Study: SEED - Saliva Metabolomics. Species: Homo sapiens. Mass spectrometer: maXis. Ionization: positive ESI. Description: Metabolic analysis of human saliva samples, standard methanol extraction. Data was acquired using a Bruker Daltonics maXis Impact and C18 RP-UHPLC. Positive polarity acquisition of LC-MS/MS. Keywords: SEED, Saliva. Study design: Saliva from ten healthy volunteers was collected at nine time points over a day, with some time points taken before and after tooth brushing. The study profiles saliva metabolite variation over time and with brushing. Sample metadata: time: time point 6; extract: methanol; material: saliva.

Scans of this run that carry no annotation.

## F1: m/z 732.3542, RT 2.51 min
[732.3535/100.0 | 682.3580/6.5 | 588.2476/6.5 | 492.1989/17.2 | 491.1957/63.4 | 487.7618/14.1 | 487.2601/28.6 | 464.2041/15.9 | 463.2016/64.8 | 439.2364/6.8 | 438.7345/10.5 | 390.7111/6.0 | 390.2086/13.9 | 244.1272/8.0 | 224.1129/6.4 | 167.0915/6.6 | 126.0540/6.4 | 110.0703/35.0]

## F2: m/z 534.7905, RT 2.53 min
[526.2937/15.1 | 477.2779/17.7 | 457.7543/11.2 | 381.2295/11.5 | 380.2265/49.3 | 360.7029/11.0 | 283.1747/32.3 | 252.1326/23.1 | 244.1276/38.6 | 195.1115/24.4 | 186.1223/11.3 | 167.1166/13.1 | 155.0802/100.0 | 129.1010/14.8 | 127.0854/74.6 | 126.0538/28.7 | 98.0590/13.2 | 70.0642/19.1]

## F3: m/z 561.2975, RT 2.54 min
[561.2979/13.9 | 408.2287/25.6 | 407.2255/96.0 | 350.1871/9.5 | 349.1843/40.9 | 311.1771/15.3 | 310.1739/74.9 | 253.1352/8.0 | 252.1324/50.9 | 224.1378/7.8 | 213.1217/63.2 | 195.1112/26.1 | 167.1168/9.9 | 156.0834/9.6 | 155.0801/100.0 | 127.0854/34.6 | 126.0538/16.3 | 70.0641/7.4]

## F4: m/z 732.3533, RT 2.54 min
[732.3525/100.0 | 682.3591/8.3 | 492.1973/17.5 | 491.1956/66.4 | 487.7621/18.0 | 487.2602/29.2 | 464.2040/16.0 | 463.2012/66.9 | 439.2366/9.5 | 438.7343/10.8 | 390.7081/8.3 | 390.2083/16.5 | 244.1271/15.2 | 224.1126/7.6 | 195.1117/7.4 | 167.0911/7.7 | 126.0533/11.2 | 110.0698/36.5]

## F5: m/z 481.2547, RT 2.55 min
[381.2291/20.5 | 380.2263/83.6 | 284.1778/9.5 | 283.1745/66.7 | 252.1325/19.6 | 245.1304/8.7 | 244.1277/65.8 | 195.1116/10.7 | 186.1224/28.7 | 185.0911/15.1 | 167.0802/18.1 | 157.0960/20.8 | 155.0802/84.1 | 147.0752/16.8 | 129.1010/39.5 | 127.0855/100.0 | 126.0539/10.0 | 70.0642/34.7]

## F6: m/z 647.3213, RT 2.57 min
[623.3453/9.1 | 477.2772/8.6 | 380.2263/19.7 | 354.1754/8.0 | 349.1846/10.1 | 283.1746/12.0 | 252.1324/24.6 | 245.1290/11.9 | 244.1275/100.0 | 226.1172/14.5 | 195.1113/13.6 | 156.0826/10.9 | 155.0803/98.1 | 147.0750/23.9 | 129.1012/11.4 | 127.0854/78.6 | 126.0538/27.3 | 70.0641/20.2]

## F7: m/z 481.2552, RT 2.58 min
[381.2312/16.6 | 380.2270/75.4 | 283.1746/67.0 | 252.1325/18.9 | 244.1283/71.6 | 213.1221/12.1 | 195.1117/14.2 | 186.1225/30.9 | 185.0913/14.8 | 167.0814/11.5 | 157.0958/14.9 | 155.0806/90.0 | 147.0753/17.5 | 129.1010/36.1 | 127.0859/100.0 | 126.0543/16.2 | 110.0698/12.2 | 70.0646/39.2]

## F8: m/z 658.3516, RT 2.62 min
[658.3517/35.0 | 505.2820/31.8 | 504.2791/100.0 | 446.2380/16.1 | 408.2312/16.4 | 407.2271/65.7 | 380.2270/8.7 | 350.1874/8.5 | 349.1862/43.8 | 311.1778/10.9 | 310.1753/71.7 | 252.1336/36.1 | 213.1225/36.5 | 195.1121/27.7 | 167.1173/10.1 | 155.0806/58.0 | 127.0862/20.4 | 126.0543/28.2]

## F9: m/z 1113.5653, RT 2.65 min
[1113.5641/100.0 | 870.4424/2.0 | 751.4042/1.5 | 742.3492/2.9 | 703.3925/1.9 | 702.3906/4.4 | 685.3302/1.9 | 605.3370/3.8 | 574.2965/2.1 | 508.2863/4.2 | 460.2177/3.1 | 432.2229/2.2 | 429.2448/1.9 | 372.2239/2.1 | 364.1692/1.7 | 363.1658/8.3 | 335.1713/4.9 | 266.1131/6.0]

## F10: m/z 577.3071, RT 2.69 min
[551.2917/7.4 | 500.7719/17.6 | 500.2702/27.3 | 452.2455/8.7 | 451.7446/14.6 | 403.7195/13.2 | 403.2185/25.1 | 354.6920/10.4 | 349.1865/12.1 | 252.1340/25.8 | 213.1230/11.5 | 195.1126/12.5 | 167.1178/8.0 | 156.0842/9.2 | 155.0811/100.0 | 127.0863/66.8 | 126.0548/14.2 | 70.0647/14.9]

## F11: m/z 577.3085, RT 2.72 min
[500.7731/15.5 | 500.2719/26.2 | 452.2463/7.8 | 451.7456/13.6 | 403.7200/12.3 | 403.2188/23.6 | 354.6929/12.9 | 349.1862/10.1 | 252.1343/25.1 | 213.1237/10.4 | 195.1125/14.5 | 167.1179/7.5 | 156.0843/8.7 | 155.0815/100.0 | 127.0864/71.3 | 126.0547/15.1 | 98.0599/7.0 | 70.0646/15.0]

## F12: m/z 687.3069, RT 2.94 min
[555.2490/9.1 | 411.1562/27.1 | 279.1014/34.9 | 278.1620/8.2 | 277.1585/57.9 | 251.1073/19.2 | 250.1667/12.3 | 249.1633/83.0 | 248.0906/27.1 | 244.1322/8.0 | 226.1213/11.6 | 213.1262/19.2 | 155.0830/9.8 | 137.0800/10.7 | 136.0774/100.0 | 133.0626/11.7 | 86.0979/8.3 | 70.0660/8.5]

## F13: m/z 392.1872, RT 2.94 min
[263.1426/5.9 | 250.1295/8.6 | 249.1276/65.1 | 232.1188/6.5 | 231.1156/35.4 | 204.1050/18.6 | 187.0966/5.1 | 186.0934/35.0 | 136.0772/7.4 | 129.1042/5.3 | 121.0863/9.5 | 120.0822/100.0 | 116.0718/47.7 | 110.0731/5.7 | 102.0559/12.2 | 86.0979/3.7 | 84.0455/7.3 | 70.0666/8.9]

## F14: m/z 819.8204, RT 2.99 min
[697.2881/7.5 | 627.0049/4.9 | 626.6697/4.8 | 582.2580/9.1 | 453.2140/5.2 | 408.1937/5.6 | 339.1711/7.3 | 311.1758/5.9 | 290.1385/19.0 | 228.1381/4.5 | 226.1220/6.9 | 226.0856/4.7 | 204.1087/10.4 | 203.1055/100.0 | 185.0937/7.8 | 157.0989/4.4 | 155.0835/6.6 | 70.0654/4.9]

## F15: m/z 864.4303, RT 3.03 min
[864.4297/29.4 | 718.3591/24.5 | 697.3782/26.0 | 696.3751/65.8 | 534.2807/18.7 | 533.2781/60.8 | 477.2590/27.2 | 476.2561/100.0 | 449.2645/20.1 | 448.2611/78.2 | 389.1827/55.0 | 372.1562/20.4 | 363.1710/79.1 | 335.1759/58.1 | 275.1390/25.1 | 266.1172/76.3 | 258.1125/21.6 | 147.0782/21.0]

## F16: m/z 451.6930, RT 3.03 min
[451.6934/13.7 | 429.6833/19.0 | 429.1814/27.2 | 387.6631/19.1 | 379.1534/19.4 | 378.6579/18.9 | 365.6562/18.4 | 365.1578/69.9 | 364.6603/100.0 | 356.1475/16.7 | 323.1420/35.0 | 315.1306/13.3 | 314.1353/10.5 | 301.1329/20.0 | 295.1231/15.8 | 286.1173/20.4 | 281.1250/14.7 | 272.1187/10.9]

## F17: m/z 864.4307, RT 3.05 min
[864.4297/28.0 | 718.3596/25.3 | 697.3783/23.1 | 696.3739/66.3 | 534.2800/18.3 | 533.2776/61.7 | 477.2587/27.4 | 476.2556/100.0 | 449.2636/18.3 | 448.2610/80.5 | 389.1821/54.1 | 372.1557/20.9 | 363.1708/89.8 | 335.1755/63.5 | 275.1382/22.8 | 266.1171/88.4 | 258.1120/23.2 | 147.0781/24.3]

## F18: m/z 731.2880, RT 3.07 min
[731.2869/19.9 | 682.7991/32.9 | 682.2977/47.4 | 662.3247/24.1 | 661.3223/66.2 | 556.2053/25.0 | 549.2404/27.0 | 548.2370/100.0 | 433.2091/49.4 | 428.1460/38.9 | 410.1359/16.2 | 400.1515/19.3 | 382.1405/16.1 | 314.1022/19.6 | 304.1653/46.1 | 299.1023/18.9 | 199.0737/23.4 | 175.1211/39.1]

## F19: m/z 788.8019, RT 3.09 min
[788.8011/27.5 | 740.3138/24.0 | 739.8120/31.7 | 671.2339/17.4 | 662.3254/19.2 | 661.3230/55.9 | 549.2407/25.7 | 548.2368/100.0 | 543.1752/22.3 | 525.1638/13.7 | 433.2086/46.8 | 345.1080/16.0 | 304.1654/41.9 | 230.0796/20.1 | 213.1260/15.9 | 175.1215/29.7 | 173.0578/29.8 | 155.0829/16.6]

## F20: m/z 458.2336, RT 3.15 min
[295.1689/3.6 | 250.1659/3.6 | 249.1622/21.6 | 182.0832/5.1 | 137.0804/8.2 | 136.0770/100.0 | 119.0499/3.5 | 86.0970/11.0]

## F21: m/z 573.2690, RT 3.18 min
[573.2688/100.0 | 529.2820/0.6 | 517.2517/2.4 | 516.2478/7.2 | 498.2378/1.2 | 472.2465/0.7 | 471.2436/3.8 | 470.2422/13.7 | 406.2189/1.1 | 405.2129/4.3 | 404.1655/0.9 | 403.1633/4.9 | 335.1757/0.7 | 306.1071/0.8 | 266.1159/2.0 | 129.1040/1.1 | 86.0974/0.6 | 70.0657/0.6]

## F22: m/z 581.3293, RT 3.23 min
[544.2808/6.3 | 529.3196/8.8 | 424.2725/9.3 | 358.7213/8.5 | 358.2194/14.2 | 327.2175/34.0 | 310.1940/18.4 | 309.6924/34.3 | 299.2221/10.0 | 280.1395/20.3 | 279.1367/100.0 | 261.1667/36.5 | 247.1685/13.2 | 214.1323/15.7 | 213.1414/9.7 | 197.1049/11.3 | 195.1144/9.3 | 70.0654/14.4]

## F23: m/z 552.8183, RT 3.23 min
[529.3176/9.8 | 383.2314/9.7 | 367.2482/8.1 | 363.1695/16.0 | 335.2053/8.7 | 335.1748/18.1 | 281.1823/22.2 | 280.1390/17.4 | 279.1365/100.0 | 270.1952/34.6 | 266.1160/66.7 | 242.2003/10.2 | 233.1562/10.7 | 219.1600/8.1 | 195.1150/11.9 | 184.1284/52.8 | 183.1511/10.4 | 70.0655/25.1]

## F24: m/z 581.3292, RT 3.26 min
[529.3160/6.4 | 424.2681/7.8 | 358.7202/9.0 | 358.2169/15.7 | 327.2176/31.6 | 310.1942/16.2 | 309.6926/35.7 | 299.2248/8.3 | 295.6945/6.0 | 280.1398/17.8 | 279.1362/100.0 | 261.1660/39.0 | 247.1685/13.5 | 214.1313/12.6 | 213.1425/7.6 | 197.1062/8.0 | 195.1146/9.3 | 70.0657/14.6]

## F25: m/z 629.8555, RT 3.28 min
[544.2808/10.3 | 424.2691/11.1 | 407.2462/10.6 | 406.7463/13.1 | 358.7222/23.4 | 358.2190/52.8 | 344.2217/11.4 | 311.1868/18.3 | 310.1941/27.9 | 309.6930/63.5 | 301.6773/10.4 | 295.6955/26.5 | 280.1393/17.8 | 279.1368/100.0 | 261.1661/28.4 | 253.1499/11.7 | 247.1689/12.0 | 70.0654/12.6]

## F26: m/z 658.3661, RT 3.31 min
[544.2810/13.7 | 519.3016/8.2 | 481.2926/10.6 | 453.2964/9.7 | 435.7580/11.0 | 435.2566/21.2 | 387.2314/19.6 | 386.7303/42.8 | 372.7327/10.1 | 368.2072/16.1 | 338.7048/15.7 | 338.2033/40.7 | 330.1878/13.2 | 324.2058/13.9 | 280.1396/18.1 | 279.1363/100.0 | 195.1141/8.3 | 70.0654/10.6]

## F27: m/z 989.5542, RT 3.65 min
[989.5545/25.1 | 987.8979/10.3 | 987.3965/16.3 | 941.9174/7.7 | 941.4165/7.3 | 939.4109/4.9 | 938.9062/8.7 | 938.4050/12.4 | 731.4044/9.3 | 730.4026/42.9 | 729.3979/100.0 | 633.3506/7.4 | 632.3467/17.0 | 536.2954/12.1 | 535.2913/37.1 | 439.2423/3.8 | 438.2386/15.1 | 341.1834/5.5]

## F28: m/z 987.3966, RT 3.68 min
[987.3958/63.1 | 942.9151/13.5 | 942.4223/29.6 | 941.9194/64.4 | 941.4146/82.6 | 939.9095/20.3 | 939.4104/53.5 | 938.9092/91.2 | 938.4090/100.0 | 929.8938/12.2 | 729.4013/15.4 | 697.2845/11.7 | 582.2584/21.8 | 500.3120/22.9 | 453.2131/13.8 | 298.1790/13.1 | 203.1410/22.5 | 86.0971/25.3]

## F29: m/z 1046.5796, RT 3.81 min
[1046.5774/78.2 | 931.5179/4.6 | 877.4742/7.8 | 876.4716/12.3 | 731.4059/9.8 | 730.4039/41.0 | 729.4012/100.0 | 633.3517/14.3 | 632.3481/37.8 | 614.3365/4.2 | 609.3461/12.4 | 536.2974/13.9 | 535.2929/48.5 | 512.2933/10.1 | 439.2440/5.9 | 438.2401/22.6 | 415.2407/4.7 | 341.1870/4.7]

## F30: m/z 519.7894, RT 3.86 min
[477.2494/9.5 | 459.2381/15.0 | 431.2426/11.3 | 398.1877/19.3 | 273.1360/8.2 | 243.1356/7.0 | 236.1244/13.8 | 235.1217/100.0 | 216.1455/9.6 | 215.1413/41.9 | 207.1268/28.2 | 197.1321/12.3 | 166.0620/14.4 | 155.0840/8.4 | 136.0773/15.9 | 132.1031/15.5 | 110.0719/13.6 | 86.0973/30.2]

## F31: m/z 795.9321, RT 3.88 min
[795.9309/7.3 | 725.3784/7.1 | 699.2528/7.2 | 586.3116/18.0 | 585.3089/54.3 | 474.2512/12.9 | 455.1834/8.5 | 323.1751/30.6 | 295.1803/7.4 | 264.1452/18.6 | 263.1418/100.0 | 245.0791/7.6 | 230.1598/7.2 | 229.1573/50.2 | 226.1216/9.9 | 212.1426/9.5 | 166.0882/6.0 | 70.0653/9.0]

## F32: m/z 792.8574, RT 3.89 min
[725.3810/8.7 | 699.2531/8.0 | 664.8660/6.1 | 586.3115/12.7 | 585.3092/56.9 | 559.2379/5.9 | 474.2509/9.5 | 455.1823/8.1 | 323.1748/34.3 | 295.1804/7.6 | 264.1458/11.8 | 263.1419/100.0 | 229.1574/47.2 | 226.1215/12.5 | 212.1414/10.1 | 166.0878/7.3 | 136.0773/7.2 | 70.0656/10.7]

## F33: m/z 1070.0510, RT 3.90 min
[1070.0490/26.9 | 1068.5408/11.0 | 779.4349/10.2 | 728.3661/10.8 | 584.3153/16.3 | 583.3133/56.3 | 504.2509/15.6 | 389.1868/12.2 | 357.2160/12.0 | 355.1653/82.6 | 342.1896/16.7 | 341.1855/100.0 | 339.2044/13.0 | 324.1600/11.2 | 244.1319/12.9 | 229.1564/43.3 | 227.1061/23.4 | 226.1214/90.6]

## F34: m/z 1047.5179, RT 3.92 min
[857.4255/5.3 | 778.3945/4.2 | 728.3702/4.2 | 632.3102/6.0 | 614.3002/9.6 | 504.2532/4.8 | 390.1892/4.5 | 389.1866/19.9 | 355.1654/11.5 | 279.1375/9.0 | 278.1536/4.4 | 261.1278/4.6 | 245.1353/12.0 | 244.1323/100.0 | 233.1320/5.1 | 227.1068/6.6 | 226.1216/13.9 | 147.0779/12.8]

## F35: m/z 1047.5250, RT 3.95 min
[857.4221/5.6 | 729.3999/7.2 | 728.3715/6.5 | 632.3150/7.0 | 615.2989/5.7 | 614.2997/9.6 | 486.2420/5.4 | 407.1967/7.2 | 390.1872/6.1 | 389.1867/25.0 | 355.1667/13.8 | 245.1358/13.5 | 244.1323/100.0 | 233.1316/5.6 | 227.1066/6.3 | 226.1213/13.1 | 211.1470/5.6 | 147.0780/14.3]

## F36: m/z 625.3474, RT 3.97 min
[623.0375/26.5 | 622.0349/100.0 | 558.0231/4.4 | 541.0147/3.5 | 540.0115/13.3 | 535.2927/3.1 | 477.9926/5.9 | 475.9968/3.5 | 438.2376/3.8 | 393.9739/3.5 | 386.7318/5.8 | 338.2045/6.6 | 233.1342/4.0 | 195.1140/3.4 | 126.0562/3.1 | 120.0819/6.7 | 116.0717/3.0 | 70.0656/3.1]

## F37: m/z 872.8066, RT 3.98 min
[843.9743/6.7 | 843.4750/5.8 | 662.8708/5.2 | 662.3717/8.9 | 627.0148/5.0 | 594.6623/6.1 | 594.3276/6.0 | 557.3112/4.6 | 544.2829/5.9 | 458.2426/12.3 | 430.2496/10.8 | 423.7332/4.4 | 375.2087/5.3 | 331.1811/6.0 | 280.1403/14.6 | 279.1371/100.0 | 195.1147/7.7 | 70.0658/6.7]

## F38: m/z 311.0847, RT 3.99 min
[311.0842/23.0 | 245.1064/14.0 | 230.0822/5.8 | 218.0257/10.3 | 173.0604/9.2 | 157.0807/5.9 | 156.0784/100.0 | 156.0132/42.7 | 155.0704/7.3 | 154.0628/10.3 | 141.0545/3.5 | 127.0514/4.7 | 108.0455/36.6 | 92.0504/16.2]

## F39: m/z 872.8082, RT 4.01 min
[843.9698/5.4 | 843.4714/7.2 | 662.8713/6.2 | 662.3691/8.5 | 594.6622/5.8 | 594.3339/5.4 | 555.2980/5.2 | 544.2827/7.3 | 459.2497/5.0 | 458.2449/10.8 | 430.2513/12.7 | 359.1772/6.2 | 331.1806/6.6 | 280.1407/17.4 | 279.1368/100.0 | 195.1165/6.7 | 126.0562/6.4 | 70.0652/4.8]

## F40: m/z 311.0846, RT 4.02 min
[311.0838/15.2 | 245.1064/10.8 | 230.0828/5.0 | 218.0254/7.3 | 173.0608/9.3 | 157.0808/6.4 | 156.0785/100.0 | 156.0130/34.7 | 155.0703/6.0 | 154.0625/11.3 | 141.0549/4.4 | 127.0517/4.0 | 108.0455/42.8 | 92.0505/19.6]

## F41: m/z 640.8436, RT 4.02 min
[585.3073/15.1 | 534.3163/8.1 | 533.3149/18.7 | 505.3198/8.4 | 462.2742/6.9 | 436.2612/7.4 | 434.2827/6.0 | 333.0667/13.1 | 323.1756/19.0 | 264.1454/17.6 | 263.1423/100.0 | 252.1377/6.8 | 233.1317/9.1 | 226.1211/8.8 | 212.1427/10.0 | 166.0894/6.2 | 136.0769/10.0 | 70.0652/11.1]

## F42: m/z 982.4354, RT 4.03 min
[798.3228/27.3 | 699.2549/58.5 | 584.2258/35.4 | 529.3467/18.5 | 528.3441/100.0 | 455.1812/46.1 | 423.3006/39.1 | 360.1083/35.3 | 340.1557/29.1 | 310.2164/80.7 | 245.0787/34.5 | 219.1363/80.3 | 213.1626/37.9 | 212.1497/18.3 | 211.1465/87.6 | 185.1672/30.3 | 183.1506/38.9 | 86.0975/38.1]

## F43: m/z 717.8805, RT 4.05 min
[586.3083/4.7 | 585.3093/11.1 | 569.2811/4.0 | 533.3145/13.5 | 505.3173/5.2 | 462.2751/6.9 | 434.2814/4.4 | 323.1746/12.3 | 300.1366/5.2 | 295.1792/4.3 | 264.1452/16.7 | 263.1421/100.0 | 252.1365/4.4 | 226.1211/7.0 | 212.1419/7.3 | 166.0883/4.0 | 155.0830/9.6 | 70.0653/9.8]

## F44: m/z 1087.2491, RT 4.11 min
[1016.5415/9.7 | 1016.0420/20.7 | 1015.5378/16.8 | 1006.5510/11.8 | 966.0043/8.1 | 702.3678/9.2 | 615.8339/20.7 | 615.3318/61.1 | 614.8302/100.0 | 566.8044/11.2 | 566.3078/16.4 | 518.2798/17.7 | 517.7740/27.8 | 474.2482/10.3 | 469.2476/9.0 | 302.1509/10.2 | 195.1144/10.9 | 126.0561/13.6]

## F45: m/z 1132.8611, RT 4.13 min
[1033.4390/31.5 | 827.3787/33.8 | 826.3742/82.2 | 728.3600/27.8 | 614.2925/48.2 | 565.2964/27.8 | 517.2385/31.8 | 420.1888/31.9 | 389.1825/100.0 | 374.2077/25.4 | 355.1616/87.0 | 310.1400/44.4 | 293.1146/43.3 | 292.1306/53.5 | 227.1053/28.6 | 226.1181/72.0 | 211.1448/32.5 | 136.0757/39.7]

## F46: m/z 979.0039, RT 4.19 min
[862.4518/42.8 | 861.4461/81.1 | 668.3441/30.8 | 667.3439/86.5 | 597.3109/26.7 | 596.8100/37.6 | 571.2936/21.8 | 570.2899/60.7 | 548.7863/17.2 | 548.2822/21.8 | 474.2425/28.9 | 473.2380/100.0 | 411.1505/18.6 | 377.1878/18.6 | 376.1856/75.0 | 279.1333/27.7 | 136.0756/19.8 | 126.0543/19.9]

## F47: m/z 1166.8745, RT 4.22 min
[1083.4968/57.4 | 1082.4921/88.6 | 1075.4852/38.3 | 1074.4835/53.5 | 886.3683/51.8 | 728.3605/53.2 | 614.2920/73.7 | 517.2379/38.7 | 390.1838/35.4 | 389.1817/100.0 | 374.2069/34.6 | 355.1631/93.9 | 267.1333/99.8 | 265.1183/42.8 | 226.1180/81.0 | 211.1443/36.7 | 183.1485/40.8 | 136.0755/86.9]

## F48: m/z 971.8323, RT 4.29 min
[954.4766/16.5 | 953.9783/15.3 | 862.4517/21.6 | 861.4479/47.3 | 668.3472/17.3 | 667.3423/45.4 | 571.2926/19.0 | 570.2910/40.4 | 547.2872/18.7 | 503.7755/20.5 | 474.2432/45.0 | 473.2380/84.9 | 377.1890/19.1 | 376.1869/100.0 | 323.1714/30.7 | 302.1508/15.5 | 279.1343/30.2 | 195.1123/15.6]

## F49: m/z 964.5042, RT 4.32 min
[862.4507/22.3 | 861.4479/48.1 | 764.3961/14.3 | 702.3601/17.4 | 668.3450/22.3 | 667.3416/62.0 | 571.2928/17.6 | 570.2907/49.8 | 503.7750/14.1 | 474.2435/41.1 | 473.2388/87.5 | 400.2098/16.7 | 377.1887/20.0 | 376.1856/100.0 | 323.1709/31.5 | 302.1506/17.1 | 279.1337/31.3 | 195.1125/20.6]

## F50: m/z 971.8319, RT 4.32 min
[954.4749/16.8 | 953.9721/17.4 | 862.4501/26.1 | 861.4469/55.1 | 668.3405/22.4 | 667.3443/60.1 | 571.2932/16.0 | 570.2913/46.9 | 503.7744/25.7 | 474.2428/49.6 | 473.2393/100.0 | 377.1895/23.9 | 376.1862/91.7 | 323.1711/32.5 | 302.1490/21.6 | 279.1335/36.5 | 195.1126/21.7 | 70.0646/20.1]

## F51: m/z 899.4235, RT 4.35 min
[798.3141/44.8 | 700.2427/27.9 | 699.2436/55.2 | 584.2189/45.6 | 559.2371/25.1 | 455.1759/74.4 | 442.3082/24.8 | 441.3064/100.0 | 360.1035/47.6 | 340.1548/29.8 | 310.2101/38.1 | 245.0766/35.9 | 231.1696/51.1 | 211.1451/80.1 | 183.1494/24.5 | 136.0756/30.6 | 129.1016/36.7 | 70.0645/24.6]

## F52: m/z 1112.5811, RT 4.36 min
[1112.5745/10.0 | 1024.5249/12.6 | 863.4547/16.3 | 862.4510/62.9 | 861.4479/100.0 | 764.3938/13.6 | 730.3906/13.1 | 668.3446/28.0 | 667.3412/91.3 | 661.3647/17.0 | 571.2943/16.6 | 570.2899/43.4 | 474.2423/20.5 | 473.2380/63.3 | 376.1870/46.0 | 339.2032/10.5 | 279.1331/18.7 | 195.1132/10.5]

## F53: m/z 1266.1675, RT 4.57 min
[1209.6398/14.0 | 1024.5192/18.4 | 1018.5315/16.7 | 876.4626/12.7 | 860.4429/11.4 | 731.3953/11.3 | 730.3935/39.1 | 729.3912/100.0 | 697.3721/19.6 | 696.3702/40.9 | 633.3420/13.5 | 632.3397/38.5 | 614.3271/26.5 | 536.2886/17.2 | 535.2867/54.8 | 438.2351/46.0 | 341.1819/11.0 | 195.1133/11.6]

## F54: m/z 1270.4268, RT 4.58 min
[1122.2568/17.5 | 1121.9230/20.3 | 1121.5861/27.0 | 1025.5316/15.3 | 1024.5288/20.5 | 1019.5368/12.2 | 1018.5342/15.5 | 730.3947/44.8 | 729.3912/100.0 | 697.3713/23.4 | 696.3712/43.3 | 632.3382/31.9 | 615.3298/12.7 | 614.3293/28.4 | 536.2910/18.9 | 535.2858/53.6 | 438.2344/42.1 | 195.1127/15.6]

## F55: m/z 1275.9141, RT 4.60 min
[1122.5934/36.8 | 1122.2551/54.2 | 1121.9211/66.0 | 1121.5875/53.5 | 1121.2545/25.6 | 1056.8850/24.2 | 1024.5244/30.9 | 1018.5300/24.3 | 730.3957/52.7 | 729.3896/100.0 | 697.3759/41.6 | 696.3685/73.2 | 632.3389/56.6 | 535.2875/70.8 | 438.2338/54.6 | 302.1505/26.6 | 195.1120/24.2 | 126.0543/31.9]

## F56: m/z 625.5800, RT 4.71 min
[624.0342/7.0 | 623.0295/42.2 | 622.0271/100.0 | 558.0172/5.3 | 541.0115/3.6 | 540.0059/14.7 | 477.9904/5.7 | 475.9945/4.2 | 455.9847/3.1 | 415.9722/3.2 | 393.9712/5.5]

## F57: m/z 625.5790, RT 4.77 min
[624.0328/6.3 | 623.0302/37.3 | 622.0264/100.0 | 558.0149/3.9 | 541.0054/3.8 | 540.0060/16.2 | 477.9885/7.7 | 475.9923/3.9 | 455.9869/4.0 | 393.9693/4.8]

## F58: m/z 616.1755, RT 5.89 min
[616.1750/100.0 | 614.1810/8.0 | 558.1628/20.2 | 558.0123/8.9 | 557.1659/31.6 | 540.0063/32.4 | 477.9954/10.8 | 475.9878/8.2 | 455.9864/7.6 | 437.1929/8.4 | 393.9747/7.8 | 331.9528/23.8 | 237.0561/7.2]

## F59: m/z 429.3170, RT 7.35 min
[429.3183/100.0 | 427.2051/4.8 | 355.2147/2.8 | 311.2961/15.7 | 142.9409/2.6 | 80.9434/3.2]

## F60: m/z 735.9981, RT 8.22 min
[457.2427/58.7 | 402.2355/64.7 | 339.2894/45.9 | 337.2726/40.0 | 308.3008/32.3 | 306.2828/57.9 | 282.2786/55.8 | 184.0731/71.0 | 177.1108/77.9 | 166.0910/64.7 | 133.0859/100.0 | 89.0601/50.2 | 85.1008/48.5]

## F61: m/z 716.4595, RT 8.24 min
[716.4599/100.0 | 340.2963/6.8 | 339.2915/19.3 | 337.2751/13.1 | 311.2593/14.1 | 310.3161/7.5 | 308.2920/5.6 | 283.2723/7.7 | 282.2800/67.6 | 280.2643/7.5 | 184.0706/4.6 | 177.1130/5.4 | 166.0922/9.3 | 133.0854/9.0 | 89.0585/5.8]

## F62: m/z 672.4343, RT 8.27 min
[672.4352/100.0 | 613.3405/2.0 | 333.1989/1.6 | 289.1634/1.8 | 221.1405/1.8 | 177.1142/4.3 | 166.0917/2.1 | 144.0768/4.0 | 133.0852/2.3 | 131.0717/1.5 | 89.0610/5.4]

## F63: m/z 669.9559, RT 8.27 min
[177.1135/57.4 | 177.0912/39.2 | 166.0921/43.1 | 144.0759/37.3 | 133.0868/100.0 | 89.0585/71.1]

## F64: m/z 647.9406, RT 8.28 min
[177.1130/69.2 | 166.0920/62.9 | 144.0767/52.6 | 133.0850/100.0]

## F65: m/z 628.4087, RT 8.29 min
[628.4080/100.0 | 625.0324/1.6 | 333.1917/2.1 | 289.1627/2.1 | 177.1122/4.1 | 166.0930/3.0 | 144.0795/2.2 | 133.0860/6.9 | 89.0580/3.8 | 87.0410/1.4]

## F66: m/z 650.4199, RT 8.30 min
[650.4224/100.0 | 648.4704/25.5 | 647.4698/45.4 | 440.0167/7.3 | 333.1870/5.4 | 242.8488/5.9 | 133.0865/6.0 | 89.0584/4.6]

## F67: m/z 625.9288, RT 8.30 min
[624.0353/19.3 | 623.0325/100.0 | 622.0305/17.9 | 559.0160/4.6 | 541.0071/10.1 | 478.9918/4.1 | 477.9894/5.0 | 475.9937/3.2 | 393.9723/3.1 | 133.0849/5.8]

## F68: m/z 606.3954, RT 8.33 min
[606.3973/100.0 | 604.4484/17.1 | 603.4438/33.1 | 333.1877/3.5 | 289.1674/3.4 | 216.9203/2.8 | 166.0910/2.3 | 144.0767/8.8 | 133.0874/2.4 | 80.9469/2.4]

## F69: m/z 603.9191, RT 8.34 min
[89.0594/100.0]

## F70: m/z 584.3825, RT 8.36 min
[584.3821/100.0 | 566.3943/5.7 | 565.3901/5.2 | 133.0857/6.1]

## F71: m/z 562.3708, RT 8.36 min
[562.3698/100.0 | 560.5115/2.7 | 560.4247/8.3 | 560.1338/64.3 | 559.5211/3.3 | 559.4182/14.1 | 559.1314/80.9 | 177.1123/2.9 | 135.1179/2.8]

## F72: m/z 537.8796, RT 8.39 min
[356.0704/57.8 | 355.0709/94.5 | 299.0613/100.0 | 285.0136/67.4 | 282.2810/36.7 | 267.0023/50.4 | 225.0449/69.7 | 223.0652/49.5 | 184.0730/85.8 | 177.1077/36.7 | 144.0762/76.6 | 104.1059/75.7]

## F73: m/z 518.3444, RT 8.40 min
[518.3431/100.0 | 516.8389/3.7 | 516.3957/7.6 | 516.3447/4.8 | 515.3891/13.4]

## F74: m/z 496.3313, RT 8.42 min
[496.3306/100.0 | 144.0783/6.1 | 133.0870/8.6 | 89.0592/5.4]
